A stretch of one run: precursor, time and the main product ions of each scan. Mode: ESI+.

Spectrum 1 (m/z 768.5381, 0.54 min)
302.187 21
375.063 25
376.259 999
393.285 886
751.510 212
768.536 213

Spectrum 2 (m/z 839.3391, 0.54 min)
425.136 286
453.168 999
463.364 384
464.369 459
839.343 152

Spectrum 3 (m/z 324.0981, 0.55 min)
88.109 10
123.113 17
181.052 14
223.120 30
251.188 16
262.980 58
289.177 65
324.103 999

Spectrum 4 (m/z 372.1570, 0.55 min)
118.067 9
120.062 10
148.050 137
148.088 22
176.081 267
209.076 8
237.107 11
326.996 7
354.254 20
355.022 13
355.108 21
355.256 7
356.206 17
372.159 999

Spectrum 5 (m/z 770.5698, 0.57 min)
376.260 643
377.263 999
378.266 621
393.287 329
394.290 556
395.293 324
753.518 210

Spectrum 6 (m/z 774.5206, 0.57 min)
398.241 980
399.245 999

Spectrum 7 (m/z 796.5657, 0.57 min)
376.259 411
409.162 270
410.165 250
414.214 30
421.318 999
796.565 123

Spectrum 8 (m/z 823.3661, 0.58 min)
409.160 269
437.193 999
448.328 25
823.363 302

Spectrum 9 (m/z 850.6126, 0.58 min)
376.261 146
475.364 999
790.461 30
850.617 108

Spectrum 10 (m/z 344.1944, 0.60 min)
59.063 927
60.086 43
85.030 235
98.986 433
143.049 83
152.061 42
153.067 46
171.046 96
174.990 355
183.171 71
201.055 287
215.031 84
226.083 68
251.001 352
251.047 59
263.243 61
273.222 74
281.256 42
285.204 183
286.144 755
291.231 85
291.244 84
309.241 283
327.010 999
327.080 950
327.194 118
327.245 136
344.198 910

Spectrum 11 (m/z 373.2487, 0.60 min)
88.113 706
135.043 34
148.049 28
148.089 22
149.054 25
171.043 36
176.084 41
177.085 32
178.033 24
201.054 223
286.144 999
373.248 573

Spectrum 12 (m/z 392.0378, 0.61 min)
57.073 45
85.027 73
119.085 43
121.032 87
133.098 46
135.079 92
149.021 300
167.038 180
211.106 115
271.939 262
300.142 69
332.059 145
339.241 110
350.987 37
374.233 211
375.246 38
376.263 999

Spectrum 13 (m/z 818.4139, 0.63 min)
119.085 111
135.078 29
281.139 66
387.180 284
404.207 106
414.216 42
415.212 999
432.238 510
453.163 28
818.411 233

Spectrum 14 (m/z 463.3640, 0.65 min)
88.114 587
376.260 115
463.363 999

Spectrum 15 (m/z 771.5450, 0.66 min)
356.277 45
376.260 431
377.262 999
378.266 991
379.267 383
393.287 230
394.290 537
395.292 573
396.294 197
398.246 23
453.171 35
460.266 21
754.520 256
771.546 629

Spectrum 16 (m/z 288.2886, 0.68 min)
57.072 19
58.067 15
67.057 13
69.072 14
81.070 17
95.088 33
97.102 14
109.101 24
120.101 21
121.103 12
123.118 16
133.101 14
135.117 16
137.132 13
139.109 14
147.116 14
153.128 12
161.131 16
202.060 16
203.061 35
207.211 32
214.252 25
217.195 70
225.223 29
235.206 78
253.217 498
271.226 208
288.290 999

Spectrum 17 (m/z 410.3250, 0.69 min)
215.180 26
221.154 28
225.142 25
229.193 20
243.212 26
247.170 33
261.190 24
275.202 22
308.196 51
309.199 142
321.258 39
339.268 97
357.278 999
375.247 160
375.288 151
393.256 639
410.326 320

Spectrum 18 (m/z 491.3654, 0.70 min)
59.066 12
100.113 48
102.130 52
116.145 46
177.126 12
207.115 15
211.102 27
245.126 11
290.190 12
308.194 151
365.270 18
374.248 148
392.253 527
395.299 51
431.198 24
431.248 34
431.316 118
431.353 19
437.356 14
446.315 29
455.354 30
473.329 20
489.809 20
491.361 999

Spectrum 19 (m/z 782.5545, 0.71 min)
119.085 202
184.074 161
368.280 497
376.261 815
390.275 643
393.285 274
398.239 118
407.303 436
414.216 45
414.239 45
415.212 296
432.235 93
437.190 171
437.212 47
438.191 253
498.945 33
765.521 349
782.559 999

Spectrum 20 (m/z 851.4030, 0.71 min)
437.193 999
475.371 48
476.362 121
851.404 302

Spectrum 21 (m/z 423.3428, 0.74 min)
59.065 84
88.113 60
105.071 186
106.074 158
155.115 80
277.216 138
346.020 662
363.061 135
363.078 95
363.317 59
370.285 109
377.269 83
377.332 55
378.266 601
387.315 98
387.337 261
388.197 56
388.242 70
388.292 117
405.256 114
405.292 167
405.328 357
405.353 64
406.148 999
406.246 114
406.278 57
406.296 91
423.346 516

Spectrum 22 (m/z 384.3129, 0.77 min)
88.113 104
133.100 25
135.115 23
149.098 29
159.117 21
175.153 22
201.161 29
215.180 31
225.182 50
233.192 52
243.173 42
247.185 34
247.204 34
255.126 22
271.240 31
285.263 41
289.251 31
295.242 51
303.269 51
307.261 31
313.257 172
321.277 46
323.992 33
331.263 999
346.010 34
349.273 559
367.284 240
384.318 272

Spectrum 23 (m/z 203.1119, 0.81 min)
82.996 471
101.011 651
102.013 41
102.126 20
111.002 42
119.021 44
143.017 48
143.055 999
186.188 109
203.112 333

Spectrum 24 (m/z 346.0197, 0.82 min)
98.985 87
113.109 24
115.124 55
126.990 21
128.997 20
152.996 20
154.029 32
170.060 25
172.988 23
174.988 40
194.023 68
196.041 82
212.032 21
214.049 69
226.007 39
240.031 36
242.009 53
252.994 45
256.022 54
258.037 23
284.019 115
286.006 35
300.006 48
302.029 165
311.261 31
328.013 39
329.004 138
346.020 999

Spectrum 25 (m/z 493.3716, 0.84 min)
59.065 13
102.127 135
184.073 29
309.203 6
325.277 6
339.240 14
364.176 19
372.939 8
375.257 6
392.259 13
394.257 6
420.233 13
420.250 18
433.152 16
433.185 31
433.260 7
439.349 23
457.377 27
458.295 7
458.330 16
475.298 7
475.339 7
475.368 26
475.392 19
476.311 40
476.349 9
491.791 10
493.367 999

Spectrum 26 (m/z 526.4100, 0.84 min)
88.114 36
100.114 38
133.099 37
223.168 31
230.245 63
249.189 180
267.198 74
303.225 37
305.242 29
313.243 44
327.203 55
329.243 30
333.293 38
362.232 32
363.250 26
379.243 32
381.266 59
413.344 48
427.362 83
431.345 81
437.335 40
445.362 67
455.354 106
463.360 36
473.359 298
491.375 999
509.388 634
526.412 622

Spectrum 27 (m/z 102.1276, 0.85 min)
58.069 22
60.048 480
60.084 306
74.100 11
102.129 999

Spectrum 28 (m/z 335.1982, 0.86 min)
88.112 19
149.024 48
191.139 18
252.206 31
275.159 22
301.111 91
317.209 23
335.199 999

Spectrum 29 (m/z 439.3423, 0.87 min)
71.087 52
88.108 77
133.088 189
137.132 72
145.107 74
201.170 58
223.156 275
239.135 190
261.210 265
283.233 103
303.241 71
319.004 146
319.215 293
321.252 110
340.188 113
340.204 76
375.312 119
375.332 258
379.257 120
385.311 462
385.325 121
403.318 999
404.316 124
421.326 844
421.346 336
421.387 126
421.400 84
422.247 210

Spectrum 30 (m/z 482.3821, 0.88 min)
121.102 26
135.117 25
213.163 25
277.218 54
279.230 171
293.257 28
295.233 24
301.209 41
303.230 42
305.246 57
313.213 34
313.249 45
315.232 83
317.246 45
331.262 58
345.277 30
365.322 25
383.320 52
387.321 79
393.313 70
401.343 237
405.335 49
411.325 377
419.348 108
429.335 833
447.344 999
465.356 876
482.384 371

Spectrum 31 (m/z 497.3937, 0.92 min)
59.063 999
59.070 207
161.129 211
184.080 226
239.126 86
425.342 343
426.339 344
437.190 174
437.277 232
444.319 701
444.374 234
462.335 477
480.332 365
480.381 729

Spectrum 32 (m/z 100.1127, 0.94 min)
53.043 59
55.057 999
83.088 723
100.114 792

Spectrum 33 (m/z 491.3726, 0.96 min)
59.062 17
104.106 21
146.980 25
213.162 8
286.248 14
319.265 10
323.282 28
327.146 10
371.210 29
374.252 8
387.252 15
392.259 11
395.333 17
403.360 9
413.339 16
431.210 28
431.235 26
431.256 9
432.222 133
437.334 35
447.352 32
455.309 12
455.336 15
455.359 15
473.317 9
473.360 142
473.401 22
491.365 999

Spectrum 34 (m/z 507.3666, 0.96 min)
132.140 7
227.125 48
283.192 6
337.229 8
339.248 140
408.344 10
418.312 5
447.137 11
447.169 5
448.191 19
448.224 11
454.348 9
471.240 5
472.346 32
489.320 9
489.355 20
490.349 15
507.360 999

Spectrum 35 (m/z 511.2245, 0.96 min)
91.055 13
119.084 52
175.017 12
215.043 57
230.253 14
275.069 15
279.238 19
315.084 12
315.110 16
333.121 23
333.134 25
334.272 17
393.149 299
411.164 14
429.373 43
433.174 117
440.349 41
448.341 15
451.210 10
458.355 19
458.374 94
475.367 48
475.382 35
476.376 205
493.325 23
493.390 58
494.389 149
511.223 999

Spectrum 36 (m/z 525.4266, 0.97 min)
59.063 234
184.077 25
230.247 11
280.235 31
295.219 19
319.183 20
405.231 59
425.300 15
429.327 8
445.293 16
465.232 32
465.253 87
465.291 75
466.252 8
466.268 24
472.348 16
489.355 41
490.342 16
490.363 12
507.380 33
508.229 25
508.369 75
525.422 999

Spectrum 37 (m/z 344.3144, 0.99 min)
88.113 31
98.984 233
152.062 49
153.071 24
164.083 32
174.992 218
215.025 79
233.040 27
250.999 104
251.040 56
291.266 38
299.267 50
327.006 378
327.077 999
327.203 87
327.252 35
344.316 192

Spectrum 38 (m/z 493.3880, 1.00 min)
59.062 53
119.085 120
184.073 354
185.076 131
189.168 57
239.182 85
246.195 86
265.176 67
279.220 92
323.283 170
337.214 76
349.307 77
364.182 355
375.145 80
395.273 110
420.245 113
429.381 86
433.244 172
439.347 173
439.361 476
457.326 59
457.360 217
457.376 254
475.303 90
475.372 999
476.294 457
476.316 90
491.744 153

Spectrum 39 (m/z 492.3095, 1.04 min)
86.101 8
100.111 18
104.110 46
166.062 11
184.073 147
251.048 31
301.141 11
307.111 33
322.265 9
363.170 98
393.244 7
419.232 62
419.255 7
421.300 20
428.364 14
432.217 10
432.254 10
433.220 51
474.295 63
474.364 69
475.279 16
475.303 78
492.307 999

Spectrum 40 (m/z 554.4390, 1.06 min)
221.156 39
223.171 40
279.228 41
327.266 41
343.258 40
345.278 51
355.262 39
361.267 36
369.286 58
371.286 49
373.277 44
379.282 55
381.276 33
389.348 135
391.281 40
391.358 84
403.357 53
405.306 68
409.303 36
455.382 54
465.367 108
483.384 148
491.405 43
496.330 48
501.395 586
519.401 999
537.413 799
554.437 374

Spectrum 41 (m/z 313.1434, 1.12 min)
59.058 38
91.055 567
121.030 65
149.022 999
183.112 40
205.071 43
205.084 225
239.068 61
253.128 63
253.148 24
296.215 119
296.234 51

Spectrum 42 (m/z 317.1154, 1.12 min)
84.088 21
95.089 15
98.978 92
110.109 32
112.119 16
138.137 18
156.112 9
188.095 41
196.915 90
196.945 32
214.955 44
236.249 69
238.957 12
246.229 65
256.962 173
256.976 78
264.237 86
264.246 72
282.250 236
300.258 230
317.114 999

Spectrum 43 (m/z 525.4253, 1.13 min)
59.062 166
104.109 20
259.129 7
279.226 29
301.148 57
391.300 34
447.350 23
465.219 19
465.283 38
482.225 38
489.363 10
490.300 10
490.341 10
490.361 19
507.341 29
507.368 118
525.423 999

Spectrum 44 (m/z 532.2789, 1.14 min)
89.066 5
104.107 21
124.996 5
133.089 9
162.956 6
277.218 19
281.250 6
319.279 7
403.221 24
452.402 8
473.205 199
476.240 18
515.352 70
532.277 999

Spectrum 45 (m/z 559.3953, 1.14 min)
162.955 10
337.232 10
339.243 6
499.220 28
499.275 5
500.225 132
503.284 7
541.369 6
541.398 8
557.617 24
559.392 999

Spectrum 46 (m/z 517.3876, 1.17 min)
104.109 69
105.112 31
146.983 73
311.251 24
312.262 63
403.293 30
457.233 191
458.237 999
463.351 37
481.364 25
499.377 110
499.405 23
517.384 474

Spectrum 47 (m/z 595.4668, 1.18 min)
59.064 112
102.129 12
104.103 20
104.113 12
184.070 84
313.254 14
317.111 107
457.340 17
457.353 45
494.327 281
495.324 17
509.194 35
520.338 56
532.262 27
533.266 80
535.298 9
560.412 69
577.468 28
595.466 999

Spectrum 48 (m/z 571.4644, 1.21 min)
59.064 90
86.096 43
104.107 144
105.111 56
125.002 76
126.005 42
184.073 999
185.075 337
186.081 141
187.079 78
358.178 47
482.369 43
511.268 100
511.311 45
511.321 33
511.362 33
513.335 50
526.314 34
536.405 114
553.343 485
554.411 128
568.332 59
569.541 47
571.467 729

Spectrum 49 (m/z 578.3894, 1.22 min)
184.074 212
502.329 52
520.340 999
578.390 142

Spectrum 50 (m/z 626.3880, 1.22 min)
104.109 22
184.073 110
550.326 64
566.320 22
568.338 999
573.443 21
591.460 40
609.469 21
626.396 85

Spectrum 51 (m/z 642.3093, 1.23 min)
104.107 24
162.950 10
236.985 7
282.038 12
296.058 14
325.187 6
343.197 109
463.188 7
467.201 6
479.187 40
481.185 7
523.215 53
526.262 107
530.725 6
582.288 279
584.255 11
607.457 15
611.275 6
625.467 10
640.226 10
642.307 999

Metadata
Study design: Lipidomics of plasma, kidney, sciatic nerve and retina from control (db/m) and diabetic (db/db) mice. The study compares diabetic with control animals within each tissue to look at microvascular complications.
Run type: pooled QC
Project: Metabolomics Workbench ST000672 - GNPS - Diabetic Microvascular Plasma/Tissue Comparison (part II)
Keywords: Metabolomics Workbench, ST000672, MS analysis
Repository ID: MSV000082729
